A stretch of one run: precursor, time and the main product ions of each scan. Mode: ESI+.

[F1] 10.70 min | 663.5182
mass	Abundance
661.5011	9999
663.5132	8432
337.2329	2085
661.4086	511
355.1815	420
489.2934	357
661.3110	350
348.2541	329
388.1891	322
647.2983	315
627.4742	301

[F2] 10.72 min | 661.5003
mass	Abundance
661.5001	9999
337.2358	799
658.4752	616
338.2315	518
659.4788	445
520.4696	354
365.2661	341
521.4813	293
353.2365	268
147.1139	226
507.2781	220
659.3960	220
373.2602	213
641.4023	213
658.3553	213
658.4236	213
320.2486	195
265.1089	189

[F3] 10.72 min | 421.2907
mass	Abundance
421.2912	9999
267.2673	519
140.9966	460
183.0416	413
145.1017	389
155.0013	377
229.1908	354
133.0847	342
151.0729	342
187.9523	342
297.1663	318
362.1807	318
185.1666	295
195.0589	295
171.1180	283
362.1581	283
354.2497	271
176.9830	259

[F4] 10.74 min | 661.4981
mass	Abundance
661.4996	9999
337.2285	2678
520.4677	2247
659.4925	1105
521.4760	955
355.2629	815
659.3932	646
627.4894	637
339.2787	487
628.4944	412
641.4676	393
316.2435	374
520.4178	356
140.1521	346
158.0959	328
338.2370	328
421.2884	328
79.0510	318

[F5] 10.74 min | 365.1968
mass	Abundance
365.1942	9999
225.0454	1155
165.9774	973
324.1935	973
239.0340	912
170.9915	881
184.9842	881
134.0950	851
145.0227	851
153.9893	851
283.2274	851
140.0819	790
165.0112	790
272.1514	790
363.3410	790
143.1038	760
193.0459	760
255.0726	729

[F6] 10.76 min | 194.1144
mass	Abundance
194.1141	9999
135.0430	4443
142.0621	1075
86.8704	1003
166.9641	1003
163.9650	896
85.9428	825
120.0797	573

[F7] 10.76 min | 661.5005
mass	Abundance
661.4930	9999
520.4692	9921
337.2307	7392
521.4767	3191
355.2624	2759
659.4752	2355
320.2930	2152
338.2330	1645
627.4980	1417
347.2598	1215
510.7027	1114
659.4114	987
312.2941	962
659.3547	937
338.3392	911
522.4822	911
211.0365	886
352.9774	886

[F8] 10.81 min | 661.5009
mass	Abundance
661.5012	9999
337.2324	4306
347.2551	1054
338.2356	986
348.2574	302
659.4753	237
520.4700	134

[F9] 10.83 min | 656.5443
mass	Abundance
337.2327	9999
315.2519	4702
279.2248	3527
297.2393	3015
325.2756	1964
347.2538	1728
261.2137	1092
121.0994	1037
147.1130	982
307.2616	968
124.1227	954
97.0998	802
653.4659	802
520.4714	705
338.2380	650
165.1277	636
653.4109	622
110.1040	595

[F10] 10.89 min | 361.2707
mass	Abundance
361.2718	9999
210.9337	1149
184.0710	1115
347.0600	946
101.0691	912
260.8192	878
156.9798	845
237.1095	845
150.0626	810
156.0766	777
359.0888	777
181.1552	743
243.2121	709
219.0141	676
359.2411	608
301.1206	574
130.9986	507

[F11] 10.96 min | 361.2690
mass	Abundance
361.2708	9999
158.9921	571
263.0715	498
321.7015	474
278.0613	340
297.0222	316
215.9962	292
166.0618	280
219.0133	280
291.9168	280
173.0776	267
245.1657	255
270.1888	255
217.1024	231
225.8139	231
138.0605	219
131.0792	207
267.0754	207

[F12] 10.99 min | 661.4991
mass	Abundance
661.5020	9999
522.4864	1155
524.5076	886
523.4951	554
363.2480	491
658.4808	252
659.4766	244
523.4168	223
506.4956	202
619.3858	185
440.3040	176
525.5041	168
477.2648	164
364.2495	160
362.3045	151
525.3546	147
644.4713	147
270.2742	139

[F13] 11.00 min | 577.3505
mass	Abundance
577.3515	9999
395.3678	1434
184.0711	1066
575.4186	799
377.3439	738
154.0870	697
204.0857	676
190.1077	655
422.3565	655
556.4544	655
136.0647	635
379.2838	615
83.0588	594
244.0967	594
500.3932	594
562.3220	594
126.0545	574
307.0277	574

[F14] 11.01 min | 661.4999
mass	Abundance
661.5029	9999
524.5013	3181
522.4858	1654
523.4943	695
363.2479	354
525.5012	291
312.2906	247
659.4814	228
506.4886	157
383.1512	126
236.2331	121
294.2796	116
588.8485	102

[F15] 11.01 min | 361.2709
mass	Abundance
361.2702	9999
233.1216	1181
232.1957	1144
327.2072	1107
353.2008	959
317.9621	886
198.0127	812
359.2611	812
180.9578	738
285.1284	701
226.9498	664
219.1760	590
275.3205	590
277.7744	554
284.8509	554
275.2325	517
314.2758	480

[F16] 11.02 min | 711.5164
mass	Abundance
711.5195	9999
709.4938	1190
568.5258	1171
524.8615	893
708.4963	873
709.5654	833
607.3932	793
709.4175	793
439.1271	774
309.1635	734
319.2406	734
251.2059	695
709.5438	695
342.2642	674
156.1097	655
535.3732	635
213.1621	615
245.1239	575

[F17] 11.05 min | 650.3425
mass	Abundance
650.3390	9999
366.1351	3913
264.2677	3044
168.0650	2413
381.0270	2326
200.9911	2043
518.4976	1913
280.0139	1761
204.0797	1565
647.4457	1391
186.0747	1239
238.9871	1174
184.0723	1152
282.2775	1130
339.0169	1108
648.8400	1087
138.0523	1022
585.4147	956

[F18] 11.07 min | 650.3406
mass	Abundance
650.3325	9999
204.0845	7851
264.2652	6865
186.0753	6127
366.1396	5351
278.9989	3169
145.0535	2077
146.0727	1760
265.2767	1655
643.3415	1620
131.0849	1514
335.2396	1514
219.9836	1444
520.5269	1444
348.0181	1373
416.1952	1373
378.1601	1302
222.0761	1232

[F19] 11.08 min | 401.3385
mass	Abundance
401.3430	9999
383.3307	1587
399.2590	1587
203.0187	1437
238.9860	1348
278.0146	1257
84.0915	1227
240.9748	1108
397.2020	1108
150.9682	928
368.6797	928
395.3569	868
233.1835	839
317.8127	839
122.1043	808
157.0566	808
137.0987	778
175.1141	778

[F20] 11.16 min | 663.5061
mass	Abundance
522.4866	9999
663.5088	7197
523.4877	3713
661.4969	2054
524.5004	1499
253.2129	1119
495.2629	636
660.4794	630
525.4963	557
308.2935	342
661.3558	318

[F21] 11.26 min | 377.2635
mass	Abundance
377.2624	9999
337.3043	1820
338.3065	1384
259.0719	897
374.8137	820
176.9677	718
269.2337	692
310.0510	564
358.3225	564
148.0835	513
320.1478	513
189.0010	487
361.2611	359
375.1476	359

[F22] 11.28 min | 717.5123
mass	Abundance
717.5151	9999
576.4932	5859
577.5013	4272
674.4708	3020
715.5359	2326
184.0739	2058
714.5363	1633
715.4741	1276
600.4386	962
493.5596	895
715.3869	760
713.5417	716
674.3914	693
698.4365	693
229.1982	671
239.0809	671
373.7086	671
564.3210	671

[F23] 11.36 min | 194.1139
mass	Abundance
194.1163	9999
135.0472	1546
149.0848	799
161.0596	670
136.0836	619
107.0508	515
136.0443	464
136.0723	464

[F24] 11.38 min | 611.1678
mass	Abundance
371.0988	9999
355.0691	6996
223.0616	4506
373.0975	4148
372.1013	2927
285.0062	2661
356.0683	2253
299.0598	1941
374.0965	1815
224.0594	1705
357.0759	1643
608.2883	1549
225.0443	1503
445.1255	1236
446.1187	1095
609.3469	1095
267.0000	1033
297.0948	1033

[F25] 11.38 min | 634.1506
mass	Abundance
634.1525	9999
494.4917	3936
357.0684	2391
374.0935	2391
372.0991	2292
358.0643	2259
356.0695	2192
301.0527	2176
227.0389	1710
373.1010	1695
224.0612	1627
495.4901	1545
225.0544	1528
299.0677	1495
447.1207	1411
225.0389	1395
630.4908	1296
226.0401	1245

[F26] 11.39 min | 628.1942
mass	Abundance
371.0999	9999
355.0680	5590
223.0618	5463
372.0995	3471
225.0406	2915
445.1180	2668
299.0583	2436
297.0785	1940
285.0099	1914
373.0941	1806
356.0688	1636
281.0508	1280
224.0608	1155
446.1169	1052
429.0872	1036
207.0312	1003
359.0275	984
447.1155	674

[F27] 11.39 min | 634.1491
mass	Abundance
494.4901	9999
634.1475	6575
495.4974	4510
373.0980	3899
357.0616	3627
374.0950	3491
358.0646	2915
631.4329	2847
372.0967	2374
356.0689	2203
184.0741	1932
226.0415	1796
223.0651	1695
632.4783	1661
225.0583	1593
496.4919	1593
224.0592	1559
302.0503	1492

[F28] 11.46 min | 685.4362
mass	Abundance
685.4374	9999
355.2623	589
683.4772	582
405.1222	422
331.2720	364
523.5423	356
204.0993	313
682.5455	313
277.2144	276
612.4423	276
265.2659	262
665.4455	262
164.1486	254
119.0831	247
149.0950	247
161.1342	247
184.0659	240
189.1095	233

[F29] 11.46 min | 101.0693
mass	Abundance
101.0692	9999
79.9946	1191
89.0030	1155
98.0077	1155

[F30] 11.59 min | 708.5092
mass	Abundance
708.5098	9999
495.2670	6454
663.4485	6186
551.3295	4314
607.3876	4248
383.1423	3261
552.3364	2458
664.4490	2358
608.3925	2107
439.2034	1907
282.2733	1655
184.0741	1622
543.5273	1455
706.5434	1305
525.4963	1087
524.4995	986
185.0736	752
355.2539	719

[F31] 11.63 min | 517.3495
mass	Abundance
517.3514	9999
515.3538	3332
496.8632	2289
302.2954	1841
279.1618	1791
370.9908	1791
161.1385	1692
515.3906	1542
101.0659	1294
287.9856	1294
121.0999	1244
241.1266	1244
475.1410	1244
479.2267	1244
163.0126	1194
347.1537	1194
142.9767	1144
176.1020	1094

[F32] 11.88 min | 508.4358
mass	Abundance
463.3788	9999
464.3827	2671
139.0720	2168
445.3631	1725
446.3683	1095
347.3282	840
417.3682	832
465.3748	773
127.0738	660
319.3023	593
125.0578	510
165.0906	473
463.2540	465
348.3282	428
464.0783	315
105.0688	300

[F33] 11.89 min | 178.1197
mass	Abundance
178.1204	9999
135.9236	2988
150.1091	1826
120.0522	1618
153.9365	1577
162.0867	1328
123.1124	1245
112.9109	1162
136.0841	996
119.0322	788
119.0460	705
91.0530	664

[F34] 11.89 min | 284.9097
mass	Abundance
261.8911	9999
243.8804	3049
262.9004	2450
222.8604	2049
230.8804	1949
279.9065	1800
178.0883	1650
263.8929	1550
233.8942	1400
98.9865	1350
112.9648	1300
148.9275	1150
161.0954	1150
206.0386	1150
215.8811	1150
234.8887	1150
283.1076	1100
235.8894	1050

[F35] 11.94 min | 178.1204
mass	Abundance
178.1185	9999
153.9337	1907
119.0474	1828
120.0487	1167
98.0915	1089
171.9419	778
91.0527	739
137.9187	739
110.1048	701
135.9225	467

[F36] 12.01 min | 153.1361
mass	Abundance
153.1364	9999
124.9362	710

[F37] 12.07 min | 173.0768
mass	Abundance
173.0762	9999
151.8933	1208
133.9008	1099
133.9261	842
151.9383	732
130.9325	659
85.0362	513

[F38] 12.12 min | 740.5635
mass	Abundance
740.5652	9999
738.5535	1301
738.4794	724
578.5162	534
306.2758	396
739.0026	302
184.0706	284
603.3485	284
336.2805	267
146.9140	259
284.2865	233
297.1896	233
304.2566	233
361.2381	233
157.1224	224
184.9544	224
694.1837	224
737.3127	224

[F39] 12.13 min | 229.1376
mass	Abundance
229.1379	9999
181.9740	1639
184.8832	1472
118.9686	1171
121.0965	1137
149.0665	1003
175.1008	1003
187.1112	769
213.1424	635
119.9705	602
205.9711	602
186.9743	568
148.0771	535

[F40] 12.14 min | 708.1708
mass	Abundance
708.1700	9999
372.1044	2385
373.0957	1709
223.0613	1665
356.0655	1243
301.0581	1170
431.0861	1156
355.0698	1020
371.1034	955
227.0343	869
357.0632	855
299.0631	840
705.2130	819
374.0965	754
448.1128	718
447.1161	697
564.5222	675
446.1283	661

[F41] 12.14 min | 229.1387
mass	Abundance
229.1373	9999
204.9622	2131
189.1095	1968
104.0019	1434
142.9903	1229
227.2162	1229
211.1192	1188
146.9570	984
204.9877	861
211.1648	861
115.9587	492
145.9541	451

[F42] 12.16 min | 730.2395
mass	Abundance
727.4734	9999
727.9771	5600
728.4728	4606
730.2502	2107
184.0708	1620
728.2219	1134
687.4382	1111
112.0711	926
232.1104	856
159.1133	810
728.5951	810
248.7836	718
373.2796	718
200.7707	695
569.5068	695
709.5812	695
199.0456	671
711.5640	671

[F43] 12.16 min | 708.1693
mass	Abundance
708.1678	9999
564.5284	3484
706.5137	2347
563.5231	2221
373.0980	2121
184.0719	2070
356.0634	1994
448.1062	1944
705.5430	1893
360.0193	1591
705.4779	1591
361.0276	1514
87.0435	1262
431.0790	1262
705.5904	1262
374.0907	1237
301.0628	1212
207.0287	1162

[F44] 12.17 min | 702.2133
mass	Abundance
562.5164	9999
355.0666	8949
223.0627	7187
225.0419	7074
371.1007	6816
372.0998	6562
445.1207	6108
262.2489	5371
429.0841	5200
563.5233	4687
700.4938	4687
356.0691	4375
559.4731	4318
299.0608	4148
446.1163	4118
564.5388	4062
698.9510	3806
184.0740	3693

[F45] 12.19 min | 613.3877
mass	Abundance
613.3848	9999
611.5382	1855
611.4092	533
595.4608	459
399.2852	391
611.4481	344
266.2418	337
610.2614	330
97.0982	324
611.3257	324
555.0104	310
611.8732	297
115.0836	243
227.0393	243
381.2946	236
508.4324	236
237.2184	229
325.1526	229

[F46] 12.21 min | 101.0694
mass	Abundance
101.0706	9999
98.0047	1019

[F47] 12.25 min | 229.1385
mass	Abundance
229.1383	9999
163.9643	1571
186.9808	1250
144.9893	833
204.0980	833
145.9528	801
104.9528	769
115.9631	705
131.9640	513
184.8860	481
189.1072	449
162.9026	384

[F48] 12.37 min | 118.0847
mass	Abundance
118.0857	9999
94.9449	2379

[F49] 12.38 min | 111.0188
mass	Abundance
97.0084	9999
88.0029	6371
106.0153	3589
100.0116	2944
111.0193	2137
109.0172	1936
79.9967	1532
79.0028	1411
93.0001	1210
101.0091	1089
102.9518	726
101.0670	685
101.9804	443

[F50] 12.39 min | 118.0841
mass	Abundance
118.0835	9999
76.9337	760
98.9455	648

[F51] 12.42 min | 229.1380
mass	Abundance
229.1360	9999
142.9899	1518
163.9712	886
118.9655	823
190.1215	823
160.9670	791
183.1727	759
189.0735	696
119.9735	570
186.9852	538
145.9503	506

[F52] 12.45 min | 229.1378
mass	Abundance
229.1378	9999
145.9489	1306
189.1123	746
186.9659	693
163.9612	666
147.9775	640
181.9706	640
184.8711	613
124.0856	560
150.0622	533
119.9751	480

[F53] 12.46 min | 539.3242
mass	Abundance
539.3284	9999
497.2785	4890
499.2712	1593
498.2784	1471
441.2161	1410
313.2737	1396
537.3486	944
369.8086	429
418.1477	429
522.4951	429
477.2912	368
180.9127	343
525.4768	343
537.2378	331
239.2310	319
265.1255	319
88.0356	294
225.0104	294

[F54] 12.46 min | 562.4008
mass	Abundance
363.1697	9999
251.0456	7304
517.3422	6464
419.2340	5292
562.3979	4135
475.2959	4094
420.2366	3728
307.1097	3618
364.1742	2871
518.3495	2462
476.3047	1999
559.3799	1510
560.3782	1293
308.1073	1088
559.5138	816
310.3150	503
446.2660	476
282.2762	463

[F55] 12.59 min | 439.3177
mass	Abundance
439.3156	9999
173.0165	4506
174.0193	1008
195.1010	741
156.0199	720
393.9874	720
152.0075	699
136.0804	679
427.8112	638
149.1313	597
226.2197	576
413.2206	576
93.9047	514
437.2458	494
305.0486	473
225.0430	432
416.7431	432
375.7233	411

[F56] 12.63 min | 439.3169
mass	Abundance
439.3119	9999
173.0199	4018
437.2257	962
173.0837	679
373.2394	660
398.0381	585
156.1017	547
190.8961	509
263.1726	490
324.8050	453
338.2840	453
158.9877	434
271.9191	434
328.1378	434
399.7599	434
160.9037	415
347.7841	415
207.1381	396

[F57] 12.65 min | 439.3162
mass	Abundance
439.3107	9999
173.0169	8271
174.0170	1726
437.2428	1368
436.3852	1302
293.0954	1205
346.7841	1140
123.0564	1042
276.1979	1042
246.2427	945
203.0641	912
321.0336	912
98.1043	879
143.0404	847
80.9481	814
337.0042	782
331.1739	749
176.9879	716

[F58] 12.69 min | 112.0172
mass	Abundance
97.0107	9999
88.0036	4807
106.0158	3862
109.0153	3733
89.0023	3132
100.0122	2403
78.9974	2274
98.0068	1545
93.9570	1459
91.0119	1288
107.0112	1116
87.9688	687

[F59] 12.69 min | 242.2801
mass	Abundance
242.2803	9999
203.0911	2026
198.9482	1466
134.0725	1422
92.9832	1379
197.0935	1379
187.1307	1164
238.8793	905
230.8455	776
233.8958	603

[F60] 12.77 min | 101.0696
mass	Abundance
101.0703	9999
89.0015	539
83.0871	306

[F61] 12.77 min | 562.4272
mass	Abundance
562.4232	9999
308.1242	1918
294.1119	1072
295.1168	802
322.1408	563
406.2403	558
560.5420	525
392.2130	509
448.2868	466
504.3404	444
559.3762	433
407.2378	412
292.1303	336
379.2041	330
464.3065	325
188.1046	303
278.1165	292
293.1182	276

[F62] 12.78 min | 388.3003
mass	Abundance
106.0650	9999
388.3016	1218
107.0683	1047
158.9737	769
196.1745	748
375.2311	684
341.1727	662
386.2832	662
144.0624	619
202.0446	513
287.1386	513
225.2062	491
355.2584	491
101.0683	470
164.9240	470
341.1979	470
172.9666	427
228.0451	427

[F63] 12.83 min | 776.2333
mass	Abundance
371.0995	9999
355.0684	8686
299.0590	6274
445.1208	4719
356.0705	3181
359.0259	3137
372.0969	3093
285.0070	2905
300.0587	2551
223.0616	2320
776.2261	2287
225.0400	2243
429.0844	2209
281.0531	2121
357.0697	2055
266.9950	1867
373.0970	1824
360.0255	1778

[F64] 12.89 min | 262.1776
mass	Abundance
262.1799	9999
164.0520	1617
161.0819	1568
190.0901	1568
233.9110	1274
174.0963	1177
149.0582	1127
174.1305	1127
212.8791	1078
220.8660	1078
228.8854	1078
221.8663	539

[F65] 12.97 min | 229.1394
mass	Abundance
229.1388	9999
184.8850	2483
200.1301	1138
183.0882	1069
191.1105	1034
141.9910	931
144.9596	897
119.9718	862
187.9791	862
204.1007	862
161.0201	828
171.0885	828
183.9678	828
189.1084	793
147.9821	759
154.0524	759
155.9735	724
186.9805	690

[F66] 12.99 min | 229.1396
mass	Abundance
229.1378	9999
186.9810	2571
182.8884	1033
119.0560	893
163.9711	893
162.1235	866
145.9497	726
181.9789	615
129.9684	559
160.9393	503
170.0927	503

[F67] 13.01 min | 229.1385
mass	Abundance
229.1391	9999
163.9603	1493
186.9762	1443
112.9417	572
148.0836	497
104.9481	473
182.9614	448
184.8827	448
142.9873	423
189.1094	423
213.1146	348

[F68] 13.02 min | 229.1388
mass	Abundance
229.1381	9999
184.8856	1187
163.9624	1050
145.9516	913
162.9091	776
186.9777	753
148.0796	594
189.1178	594
162.9918	548
181.9741	548
182.9751	525
204.1294	502
142.9883	479
91.9760	456
189.9261	456
187.9858	388

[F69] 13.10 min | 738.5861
mass	Abundance
738.5873	9999
735.4784	623
736.5690	391
735.4114	384
121.1017	275
651.5441	275
735.5827	261
464.7284	254
167.0512	246
578.3818	232
171.1125	225
267.0937	225
736.2507	225
736.4920	225
357.7454	217
436.3463	217
577.5308	217
117.0918	210

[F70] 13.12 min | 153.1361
mass	Abundance
153.1389	9999
119.9673	718
125.1077	638
124.0858	585

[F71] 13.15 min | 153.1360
mass	Abundance
153.1358	9999
111.0937	831
79.0504	534

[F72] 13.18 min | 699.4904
mass	Abundance
699.4861	9999
669.4756	2907
427.2520	2751
697.5292	1349
286.2112	1142
428.2585	1003
670.4799	1003
655.5273	969
457.2571	917
308.2648	882
251.0397	813
163.0742	761
697.4194	744
696.4845	709
382.2040	623
695.9996	623
430.2886	605
651.4337	571

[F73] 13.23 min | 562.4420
mass	Abundance
562.4399	9999
559.3733	2297
202.1192	1589
468.4236	1448
548.4182	982
559.4968	698
549.4111	688
520.3798	617
549.4471	547
244.2284	476
441.9499	476
560.4594	476
469.4011	455
147.1142	405
469.4339	405
188.1080	364
560.5106	364
226.9505	354

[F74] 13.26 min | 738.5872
mass	Abundance
738.5874	9999
599.5024	1203
735.5001	1051
403.2529	525
632.0794	498
471.3380	484
735.4595	470
93.0701	456
735.1757	442
339.2948	415
674.4911	415
304.2778	401
396.7693	401
149.1289	387
284.1677	387
437.3497	359
176.1501	346
341.3047	346

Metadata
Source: Mus musculus
MS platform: maXis
Preparation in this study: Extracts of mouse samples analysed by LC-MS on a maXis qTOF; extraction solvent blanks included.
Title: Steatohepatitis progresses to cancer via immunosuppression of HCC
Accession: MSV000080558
